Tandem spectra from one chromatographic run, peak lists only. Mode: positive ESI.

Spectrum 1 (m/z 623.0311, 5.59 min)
623.0318 100
540.0031 87
477.9843 32
558.0154 24
393.9615 20
455.9808 17
475.9892 14
413.9673 11
331.9423 9
541.0067 9
415.9643 8
351.9520 5
291.9253 5
353.9468 5
478.9829 4
457.9754 4

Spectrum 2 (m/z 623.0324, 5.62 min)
623.0309 100
540.0037 91
477.9857 31
558.0159 29
393.9632 21
475.9883 19
455.9808 17
331.9422 15
413.9705 12
541.0060 9
415.9640 9
351.9499 7
373.9567 5
457.9833 5
353.9460 5
478.9799 4
289.9313 4
269.9233 4

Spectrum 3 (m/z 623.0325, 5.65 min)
623.0314 100
540.0034 77
477.9870 29
558.0157 25
455.9824 18
393.9623 18
475.9900 18
331.9437 11
415.9669 11
413.9693 11
541.0087 9
289.9308 7
559.0185 6
351.9531 6
290.9151 5
457.9808 5
309.9439 4
311.9340 4

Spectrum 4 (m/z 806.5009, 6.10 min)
207.9797 100
146.9580 23
806.5014 12
627.5348 12
621.4901 11
751.5275 11
599.5003 10
625.5184 9
184.0518 8
763.4226 6
120.9373 6
605.5523 5
603.5344 5
263.2222 4
208.0310 4
719.4621 4
749.5125 4
622.4838 4
600.5069 4
208.9834 4
764.4346 3
803.5448 3
626.5308 3
628.5295 3
619.4688 3
746.4758 3
750.6340 2
623.4890 2

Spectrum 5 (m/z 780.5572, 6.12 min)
184.0527 100
599.5018 63
600.5067 17
777.6459 11
780.5569 6
350.2606 5
337.2629 5
185.0555 5
263.2206 5
778.6541 4
514.4117 3
146.9580 2
109.0724 2
124.9730 2
515.4133 2
95.0556 2
776.6401 2
207.9785 2
601.5103 2

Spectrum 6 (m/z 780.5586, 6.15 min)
184.0526 100
599.5031 48
600.5077 14
777.6468 10
263.2215 5
780.5605 5
185.0557 4
778.6525 4
337.2648 4
350.2568 3
776.6458 2

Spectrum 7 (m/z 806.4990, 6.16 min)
207.9792 100
599.5002 20
146.9570 20
184.0526 16
806.4952 16
621.4862 13
120.9385 12
751.5284 9
600.5087 8
625.5182 8
803.5369 7
627.5328 7
605.5518 7
763.4297 7
719.4650 7
749.5035 6
622.4839 6
620.4672 5
750.5172 4
752.5284 4
804.5291 4
263.2206 4
764.4279 3
439.2165 3
628.5370 3
208.9826 3
601.5146 3
623.5005 3

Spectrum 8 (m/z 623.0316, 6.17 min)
623.0312 100
540.0040 82
477.9844 30
558.0153 27
455.9796 15
475.9884 15
393.9630 15
415.9661 10
289.9311 7
331.9443 7
413.9709 6
541.0088 6
353.9467 5
351.9498 5
457.9781 4

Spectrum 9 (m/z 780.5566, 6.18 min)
184.0526 100
599.5024 50
600.5052 14
777.6493 10
780.5565 5
185.0564 5
778.6489 4
337.2642 4
263.2216 4
514.4108 3
207.9790 3
515.4116 3
776.6443 2

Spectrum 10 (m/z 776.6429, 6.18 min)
184.0529 100
776.6437 46
514.4078 19
498.3726 4
515.4133 3
599.4993 3
236.1335 3
86.0655 3
185.0560 2

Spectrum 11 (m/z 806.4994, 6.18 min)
207.9789 100
146.9583 26
599.4983 16
806.5029 12
184.0519 11
621.4839 10
120.9397 9
751.5283 6
804.5413 6
603.5335 6
627.5265 5
625.5184 5
763.4306 5
803.5359 5
622.4883 4
600.5042 4
749.5034 4
628.5342 4
605.5476 4
719.4703 4
208.9824 3
263.2249 3
109.9929 3
265.2458 3
161.1100 3
747.4975 3
598.4869 2
208.0311 2

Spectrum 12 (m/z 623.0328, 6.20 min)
623.0312 100
540.0044 79
477.9847 30
558.0167 27
475.9872 21
393.9622 19
455.9840 18
415.9661 15
541.0050 12
413.9692 11
331.9412 10
289.9306 7
478.9875 6
291.9245 4
333.9411 4
351.9499 4
311.9364 4
125.9647 4

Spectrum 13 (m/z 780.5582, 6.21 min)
184.0525 100
599.5026 58
600.5040 17
777.6502 15
185.0565 7
780.5546 7
337.2641 5
263.2215 5
778.6508 5
350.2595 4
776.6420 4
514.4059 3
121.0740 2
207.9803 2
236.1351 2
124.9729 2

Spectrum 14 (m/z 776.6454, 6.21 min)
184.0529 100
776.6432 53
514.4067 14
515.4129 9
498.3768 7
236.1356 5
185.0573 5
599.5066 5
686.5405 3
496.3995 2
516.4181 2

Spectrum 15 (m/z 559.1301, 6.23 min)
559.1296 100
301.1975 6
357.0624 3
355.0590 3
225.0419 3
358.0637 2
140.0461 2
300.0483 2
301.0513 2
268.9843 2
223.0415 2
283.2544 2
286.8492 2
281.0406 1
299.0483 1
224.0503 1

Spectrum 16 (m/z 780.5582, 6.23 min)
184.0526 100
599.5023 56
600.5069 15
777.6465 14
263.2232 6
780.5582 6
337.2632 5
350.2608 5
778.6480 4
776.6466 4
515.4094 4
185.0549 3
514.4063 3
236.1342 2
81.0373 2
123.0920 2

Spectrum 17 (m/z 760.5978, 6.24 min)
184.0526 100
599.5023 43
673.5361 25
760.6031 24
671.5225 20
621.4833 17
600.5063 17
163.9867 16
758.5943 12
674.5469 11
672.5266 10
575.5013 9
573.4861 8
263.2233 8
500.3916 8
719.4644 7
185.0543 7
502.4077 7
498.3703 6
120.9393 6
686.5717 5
577.5088 5
622.4890 5
601.5144 4
236.1338 4
574.4883 4
576.5052 4
684.5566 4

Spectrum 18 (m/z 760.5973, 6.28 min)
184.0526 100
599.5017 44
600.5063 22
760.6045 22
163.9862 17
673.5394 14
621.4865 13
671.5250 11
575.5031 10
500.3883 10
758.5917 10
263.2220 9
185.0558 9
502.4048 8
674.5439 8
601.5072 8
577.5163 8
245.2121 7
573.4835 7
622.4891 6
719.4642 6
120.9394 6
498.3767 6
576.5016 6
236.1351 4
686.5731 4
574.4869 4
337.2621 4

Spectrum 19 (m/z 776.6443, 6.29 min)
776.6442 100
184.0524 85
514.4070 28
498.3788 14
515.4124 11
236.1332 7
499.3793 6
185.0542 5
496.3903 4
774.6170 3
599.5037 3
633.5787 3
516.4154 2
146.9559 2
500.3905 2
597.4826 2
590.5182 2

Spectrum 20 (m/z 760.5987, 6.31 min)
184.0526 100
599.5014 36
163.9861 22
673.5396 21
600.5063 20
760.6089 18
621.4866 16
671.5237 11
575.5054 10
674.5424 9
502.4066 7
500.3893 7
719.4700 7
672.5290 6
577.5173 6
120.9383 6
758.5955 6
263.2219 6
185.0563 5
622.4889 5
601.5065 5
236.1338 4
498.3779 4
573.4835 4
337.2646 4
109.0724 4
675.5389 3
576.5080 3

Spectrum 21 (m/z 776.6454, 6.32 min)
776.6426 100
184.0524 78
514.4097 30
515.4152 9
498.3746 8
236.1323 8
499.3800 7
496.3973 5
207.9796 5
185.0570 4
480.3689 4
516.4130 3
773.4588 2
599.4954 2
497.3907 2
124.9715 2
86.0663 2

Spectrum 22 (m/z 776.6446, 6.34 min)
776.6442 100
184.0536 58
514.4072 26
498.3749 11
236.1349 8
515.4120 7
496.3981 6
499.3774 5
185.0553 5
599.5035 4
497.4009 4
639.5050 3
481.3616 2
480.3685 2
86.0641 2
146.9561 2
207.9809 2
600.5059 2
719.4792 1
681.5717 1
686.5424 1
193.0609 1
598.4861 1
615.4999 1
337.2611 1
773.4393 1
124.9742 1
175.0128 1

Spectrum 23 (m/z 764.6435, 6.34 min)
764.6432 100
184.0525 47
163.9857 29
762.6293 25
621.4861 21
762.5081 21
502.4055 20
500.3890 16
674.5448 15
761.6105 15
236.1337 14
577.5167 13
120.9398 12
599.5046 12
498.3767 11
719.4663 9
185.0568 8
576.5046 7
622.4857 7
501.3969 7
503.4150 7
578.5154 6
600.5065 4
499.3762 4
484.3984 4
673.5390 4
482.3801 4
720.4736 4

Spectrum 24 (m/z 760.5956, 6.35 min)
184.0529 100
599.5025 36
673.5409 23
760.6041 20
600.5063 20
621.4833 12
163.9854 11
575.5011 11
502.4090 9
500.3898 8
674.5433 7
671.5272 7
758.5868 7
719.4688 6
573.4868 5
577.5185 5
263.2243 5
337.2636 5
576.5035 5
236.1337 5
120.9407 5
498.3782 4
622.4832 4
672.5247 4
185.0549 4
601.5062 4
578.5118 3
675.5444 3

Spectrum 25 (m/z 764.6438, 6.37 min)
764.6445 100
184.0525 49
502.4084 25
163.9859 23
762.6249 19
621.4855 19
500.3911 19
762.5084 15
185.0553 11
674.5464 10
599.5032 10
719.4609 9
120.9396 9
622.4879 9
577.5223 8
498.3731 8
236.1334 8
761.6050 8
501.3992 7
600.5071 6
503.4138 4
499.3782 4
482.3759 4
720.4722 4
576.5066 4
687.5780 4
578.5186 4
675.5356 3

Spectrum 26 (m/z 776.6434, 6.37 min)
776.6442 100
184.0529 49
514.4075 23
498.3756 13
236.1329 8
515.4081 8
639.5022 7
499.3748 5
185.0573 4
496.3988 4
359.2466 3
480.3692 3
598.5004 2
597.4808 2
144.0785 2
589.5249 2
500.3795 2
237.1335 1
461.1965 1
303.2190 1
659.5947 1
337.2594 1
135.0911 1
599.4857 1
109.0709 1
773.6203 1
632.5664 1

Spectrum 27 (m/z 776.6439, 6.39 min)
776.6425 100
184.0528 58
514.4055 27
639.4990 15
498.3737 13
236.1333 10
515.4111 9
359.2487 7
496.3968 5
499.3749 4
303.2226 4
599.4946 3
640.5038 3
480.3627 3
261.1728 2
773.6215 2
144.0758 2
146.9564 2
175.1250 2
497.3956 2
124.9715 1
337.2589 1
589.5148 1
659.6048 1
598.5146 1
205.1420 1
360.2592 1
615.5394 1

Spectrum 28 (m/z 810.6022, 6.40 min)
184.0527 100
207.9792 43
146.9575 32
751.5250 26
810.6030 25
627.5330 19
808.5891 13
605.5506 12
749.5116 12
628.5378 11
625.5187 10
600.5074 10
752.5331 8
807.5068 8
763.4260 7
603.5340 7
750.5170 6
629.5421 4
606.5508 4
599.5007 4
467.2560 4
120.9399 4
604.5421 4
86.0650 3
626.5134 3
118.0602 3
622.4839 3
185.0573 3

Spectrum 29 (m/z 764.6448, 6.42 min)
764.6434 100
184.0523 70
762.6260 31
500.3926 25
502.4112 20
163.9852 20
236.1310 15
674.5422 14
621.4827 14
761.6141 14
498.3753 13
762.5072 12
599.5006 10
577.5201 10
503.4155 9
185.0551 9
120.9386 8
719.4593 7
622.4876 6
482.3816 6
501.4021 5
600.5034 5
675.5425 5
484.3971 4
578.5214 4
603.5347 4
499.3763 3
576.5081 3

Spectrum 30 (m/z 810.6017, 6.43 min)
184.0527 100
810.6003 39
207.9788 33
146.9572 32
751.5254 18
627.5364 17
808.5804 13
605.5558 11
749.5030 10
625.5173 10
752.5304 8
763.4252 7
628.5345 7
120.9382 6
600.5030 5
606.5559 4
603.5353 4
807.4936 4
750.5148 4
599.4965 4
86.0648 4
185.0552 3
208.9769 3
808.5164 3
626.5215 2
764.4353 2
753.5406 2

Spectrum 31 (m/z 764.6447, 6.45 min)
764.6428 100
184.0528 50
762.6277 26
502.4064 20
163.9859 18
500.3900 18
674.5458 14
762.5059 14
621.4861 13
498.3749 13
761.6072 13
577.5158 10
236.1320 10
185.0560 8
719.4733 7
599.5024 7
503.4122 7
501.3914 7
600.5109 6
622.4929 6
120.9393 5
576.5016 5
675.5372 5
482.3808 4
484.4018 4
207.9783 3
144.0794 3
578.5261 3

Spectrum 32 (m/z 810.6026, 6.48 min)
184.0533 100
146.9574 33
810.5989 32
207.9794 30
751.5274 19
627.5351 17
808.5849 13
605.5475 12
763.4299 12
752.5321 11
625.5181 9
626.5264 9
628.5386 9
86.0660 8
749.5136 7
764.4318 6
807.4995 6
603.5349 5
600.5080 5
750.5187 4
185.0568 4
604.5411 3
808.4966 3
807.5707 3
629.5281 3
606.5559 2
124.9720 2
622.4877 2

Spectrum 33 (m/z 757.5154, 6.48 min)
599.5017 100
184.0521 97
600.5051 45
673.5363 31
575.4990 19
263.2237 15
601.5152 10
163.9850 9
337.2647 8
686.5707 8
671.5240 8
95.0548 7
621.4823 7
674.5505 6
573.4875 5
123.0925 5
245.2104 5
500.3941 4
121.0748 4
154.9857 4
109.0742 4
675.5462 4
577.5197 4
576.5128 4
161.1104 3
81.0395 3
672.5259 3
147.0919 3

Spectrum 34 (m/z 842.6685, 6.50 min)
184.0526 100
842.6700 12
599.5038 10
144.0411 7
185.0544 5
600.5062 3

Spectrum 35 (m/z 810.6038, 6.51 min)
184.0528 100
146.9577 39
810.6015 28
207.9790 23
627.5309 23
751.5298 22
808.5849 14
752.5312 11
749.5136 10
605.5521 10
628.5334 9
625.5151 8
763.4296 6
626.5241 5
603.5357 5
807.4922 5
600.5089 4
764.4298 4
606.5524 3
573.4849 3
622.4861 3
86.0645 2
753.5303 2
750.5123 2
124.9703 2
209.9849 2
120.9362 2
185.0546 2

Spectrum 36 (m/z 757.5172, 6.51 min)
184.0526 100
599.5033 87
600.5073 35
673.5389 22
575.5019 15
263.2220 11
601.5090 10
337.2663 9
674.5406 8
163.9880 6
577.5204 6
245.2093 5
573.4841 5
264.2241 4
120.9389 4
621.4932 4
95.0550 4
574.4902 4
671.5265 4
109.0724 4
123.0885 4
686.5737 3
86.0651 3
185.0564 3
603.5360 3
121.0747 3
137.1086 3
719.4687 3

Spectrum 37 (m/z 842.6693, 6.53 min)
184.0528 100
599.5035 11
842.6682 10
144.0415 9
185.0567 7
600.5095 3

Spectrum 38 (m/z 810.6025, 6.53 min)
184.0522 100
146.9576 46
810.6041 30
207.9785 24
627.5311 20
751.5281 19
808.5853 17
752.5242 14
625.5186 12
628.5365 10
763.4302 8
603.5359 8
749.5076 8
626.5268 7
599.5076 7
605.5518 6
86.0647 6
120.9388 4
750.5219 4
600.5037 4
604.5354 4
467.2544 3
606.5593 3
764.4465 3
601.4999 3
573.4916 3
807.5046 3
629.5358 3

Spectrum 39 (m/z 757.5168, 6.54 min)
184.0525 100
599.5026 82
600.5054 36
673.5385 21
263.2231 10
601.5087 9
575.5013 9
674.5468 8
337.2668 8
185.0546 6
671.5276 5
95.0550 5
686.5732 5
573.4848 4
245.2102 4
154.9857 4
498.3763 3
500.3902 3
163.9855 3
124.9733 3
264.2323 3
109.0721 3
656.5016 3
621.4861 3
121.0744 3
576.5108 3
338.2676 3
672.5249 3

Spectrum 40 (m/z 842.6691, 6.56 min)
184.0528 100
599.5010 11
842.6664 11
144.0409 9
185.0564 7
600.5042 5

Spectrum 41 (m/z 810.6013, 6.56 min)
184.0528 100
146.9573 37
810.6007 28
207.9794 26
751.5250 20
627.5347 17
752.5322 11
808.5832 11
628.5344 11
605.5504 11
625.5190 9
749.5151 9
603.5323 7
763.4333 5
606.5584 5
185.0558 5
626.5214 4
600.5105 4
86.0642 3
808.5014 3
118.0594 3
764.4412 3
750.5160 3
807.5013 3
599.5126 3
209.9847 3
753.5362 3
629.5466 2

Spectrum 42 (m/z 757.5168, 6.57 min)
184.0524 100
599.5037 98
600.5067 42
673.5385 28
575.5007 13
263.2203 12
601.5141 11
674.5433 10
337.2632 9
656.4974 8
95.0548 7
245.2113 6
163.9843 6
319.2505 5
573.4869 5
621.4843 5
576.5053 5
577.5133 4
686.5762 4
109.0725 4
574.4975 4
161.1119 4
338.2683 3
123.0906 3
154.9859 3
124.9726 3
185.0574 3
613.5299 3

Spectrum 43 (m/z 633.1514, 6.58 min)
633.1505 100
631.4305 2
357.0522 2
358.0578 2
301.0524 2
284.9933 1
300.0555 1
355.0643 1
225.0423 1
223.0447 1
429.0808 1
431.0846 1
189.9920 1
356.0582 1

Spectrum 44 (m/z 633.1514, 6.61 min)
633.1522 100
181.0618 7
631.4029 7
293.1999 6
184.9614 6
631.5240 5
165.0687 4
357.0598 4

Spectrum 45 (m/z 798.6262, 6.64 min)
798.6241 100
711.5574 85
184.0523 77
763.4293 59
712.5582 44
724.5905 15
764.4319 15
738.6221 13
713.5701 13
725.5905 12
739.6301 10
659.6007 10
599.4978 10
795.5952 7
765.4368 6
185.0591 5
191.9848 5
461.2002 5
437.1914 5
741.4446 5
600.5026 4
146.9563 4
795.3425 4
417.2932 4
415.2701 4
479.2137 3
711.4493 3
794.5963 3

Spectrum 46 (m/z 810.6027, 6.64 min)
184.0525 100
146.9574 41
810.6058 31
207.9795 21
627.5331 19
751.5254 18
605.5500 14
808.5891 11
625.5168 10
185.0551 9
752.5323 8
749.5115 8
628.5350 8
763.4317 7
220.0325 6
238.0432 5
575.5029 5
626.5202 5
600.5005 4
124.9736 4
603.5404 4
604.5324 4
606.5560 4
599.5163 3
750.5225 3
753.5407 3
208.9905 3
764.4350 3

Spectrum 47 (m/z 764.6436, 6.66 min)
764.6427 100
184.0528 23
502.4055 23
500.3907 20
762.6268 13
674.5461 10
498.3753 10
236.1332 10
761.6113 9
501.3941 9
163.9864 8
207.9782 8
503.4113 6
185.0556 6
577.5135 6
621.4811 6
762.4967 5
578.5224 4
599.5066 4
484.3992 4
603.5293 3
673.5419 3
480.3630 3
675.5519 3
499.3740 3
622.4861 3
576.5006 3
481.3703 3

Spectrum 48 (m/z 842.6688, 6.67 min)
184.0528 100
599.5018 22
144.0410 15
600.5082 8
842.6694 8
185.0550 6
263.2232 3
126.0279 2
601.5110 2

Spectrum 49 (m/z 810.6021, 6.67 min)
184.0529 100
146.9576 39
810.6021 29
751.5276 22
627.5303 18
207.9784 18
808.5810 14
605.5499 11
220.0304 11
752.5345 11
628.5351 10
209.0498 9
625.5190 8
763.4340 7
185.0559 7
599.5050 7
749.5139 6
606.5477 6
626.5242 5
575.4998 5
794.5466 5
600.5101 4
764.4258 3
750.5005 3
238.0402 3
604.5395 3
603.5329 3
164.9667 3

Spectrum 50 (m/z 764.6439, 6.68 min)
764.6446 100
500.3907 24
184.0525 23
502.4066 20
762.6290 12
163.9863 10
498.3770 10
236.1329 9
674.5436 8
503.4077 8
207.9804 6
761.6077 6
762.5099 6
185.0552 5
501.3961 5
577.5208 4
120.9387 4
484.3954 4
675.5433 3
621.4892 3
482.3794 3
578.5197 3
719.4650 3
599.5038 3
600.5031 3
480.3619 3
504.4136 3
499.3866 2

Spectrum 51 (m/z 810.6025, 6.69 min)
184.0533 100
146.9585 40
810.6037 32
627.5340 25
751.5311 21
207.9797 17
808.5887 11
625.5193 10
605.5475 10
752.5299 9
763.4289 8
749.5173 7
628.5411 6
86.0644 6
220.0316 5
238.0399 5
599.5034 5
209.0502 5
750.5170 4
185.0525 4
659.4664 4
604.5354 4
603.5329 4
606.5516 3
575.4987 3
626.5169 3
794.5494 3
807.5724 3

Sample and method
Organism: Aphroditeola olida
MS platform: impact HD
Sample: extract: methanol; setting: wild collected, mushroom festival, rural; material: mushroom fruiting body tissue
Study: Mount Pisgah Mushrooms 2019 Samples
Keywords: Mushrooms, Mount Pisgah
Repository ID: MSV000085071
